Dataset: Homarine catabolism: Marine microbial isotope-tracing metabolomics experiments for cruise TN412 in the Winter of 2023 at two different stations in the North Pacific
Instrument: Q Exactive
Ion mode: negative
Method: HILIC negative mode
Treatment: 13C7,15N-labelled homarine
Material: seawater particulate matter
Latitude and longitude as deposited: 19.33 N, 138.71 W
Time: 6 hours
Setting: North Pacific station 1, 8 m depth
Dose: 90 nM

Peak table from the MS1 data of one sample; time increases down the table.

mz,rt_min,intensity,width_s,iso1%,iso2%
176.057,6.17,6.9e4,13,-,-
237.089,6.17,5.0e4,16,-,-
147.056,6.17,4.9e4,19,-,-
134.046,6.17,4.8e4,15,-,-
164.057,6.17,4.7e4,9,-,-
91.039,6.20,8.1e4,14,-,-
159.030,6.20,4.4e4,21,-,-
148.070,6.20,4.3e4,10,-,-
61.001,6.21,3.9e5,28,-,-
121.028,6.21,8.4e4,15,-,-
110.024,6.21,4.3e4,5,-,-
129.018,6.21,4.2e4,7,-,-
151.050,6.21,4.1e4,15,-,-
61.001,6.26,3.2e5,6,-,-
235.121,6.26,9.1e4,278,-,-
93.028,6.26,5.5e4,10,-,-
239.140,6.27,7.4e4,42,-,-
152.082,6.27,6.5e4,11,-,-
171.138,6.27,5.9e4,26,-,-
99.067,6.27,5.2e4,20,-,-
180.958,6.27,4.3e4,6,-,-
164.065,6.27,4.2e4,25,-,-
103.029,6.27,4.1e4,25,-,-
224.094,6.29,4.8e4,20,-,-
144.060,6.30,1.3e5,21,-,-
238.128,6.30,5.9e4,47,-,-
112.051,6.30,5.5e4,10,-,-
72.992,6.30,5.0e4,7,-,-
154.061,6.30,5.0e4,10,-,-
137.071,6.30,4.8e4,15,-,-
214.080,6.32,1.8e5,373,-,-
114.935,6.32,7.2e4,49,-,-
76.990,6.32,4.1e4,7,-,-
129.055,6.33,4.2e4,39,-,-
143.057,6.37,6.9e4,17,-,-
172.007,6.38,6.8e4,21,-,-
193.073,6.38,6.1e4,21,-,-
205.073,6.38,5.9e4,11,-,-
94.004,6.38,5.8e4,20,-,-
178.073,6.38,5.1e4,12,-,-
119.048,6.38,5.0e4,15,-,-
179.093,6.38,4.9e4,13,-,-
215.069,6.38,4.1e4,5,-,-
176.094,6.41,4.5e4,21,-,-
157.011,6.41,4.1e4,14,-,-
72.992,6.44,4.6e4,21,-,-
73.016,6.44,4.3e4,15,-,-
148.112,6.46,6.0e4,38,-,-
293.176,6.47,5.6e4,34,-,-
211.074,6.47,5.1e4,8,-,-
66.017,6.47,4.5e4,7,-,-
215.094,6.47,4.2e4,9,-,-
148.070,6.47,4.2e4,7,-,-
61.004,6.49,6.2e4,6,-,-
151.039,6.52,5.7e4,31,-,-
283.638,6.53,5.3e4,55,-,-
129.091,6.55,5.9e4,38,-,-
172.957,6.55,4.7e4,18,-,-
188.939,6.56,7.6e4,48,-,-
76.987,6.64,2.4e5,6,-,-
228.932,6.65,6.2e4,52,-,-
76.003,6.65,4.3e4,6,-,-
111.019,6.67,1.7e5,52,-,-
187.073,6.67,6.6e4,17,-,-
93.028,6.67,6.3e4,10,-,-
154.061,6.67,4.7e4,7,-,-
134.046,6.67,4.2e4,11,-,-
129.045,6.68,5.1e4,17,-,-
117.091,6.70,7.0e4,31,-,-
207.066,6.70,5.9e4,19,-,-
61.002,6.76,2.1e5,7,-,-
162.959,6.78,7.2e4,50,-,-
337.906,6.79,5.6e4,31,-,-
293.176,6.79,5.0e4,22,-,-
226.074,6.81,4.4e4,22,-,-
123.030,6.81,4.1e4,25,-,-
164.071,6.82,4.9e4,19,-,-
157.051,6.84,4.8e5,74,-,-
147.067,6.84,4.6e5,41,-,-
186.078,6.84,3.8e5,40,-,-
162.067,6.84,3.3e5,74,-,-
175.062,6.84,3.1e5,29,-,-
160.051,6.84,1.7e5,63,-,-
173.046,6.84,1.4e5,40,-,-
183.067,6.84,1.4e5,19,-,-
158.046,6.84,1.4e5,17,-,-
135.030,6.84,1.2e5,9,-,-
117.020,6.84,9.8e4,5,-,-
122.071,6.84,9.6e4,40,-,-
109.051,6.84,9.6e4,51,-,-
155.035,6.84,8.3e4,42,-,-
119.035,6.84,8.1e4,6,-,-
211.073,6.84,6.9e4,28,-,-
121.059,6.84,6.6e4,105,-,-
149.082,6.84,6.6e4,12,-,-
176.094,6.84,5.1e4,39,-,-
124.059,6.84,4.6e4,18,-,-
162.030,6.84,4.5e4,13,-,-
126.030,6.84,4.2e4,5,-,-
160.070,6.84,4.2e4,20,-,-
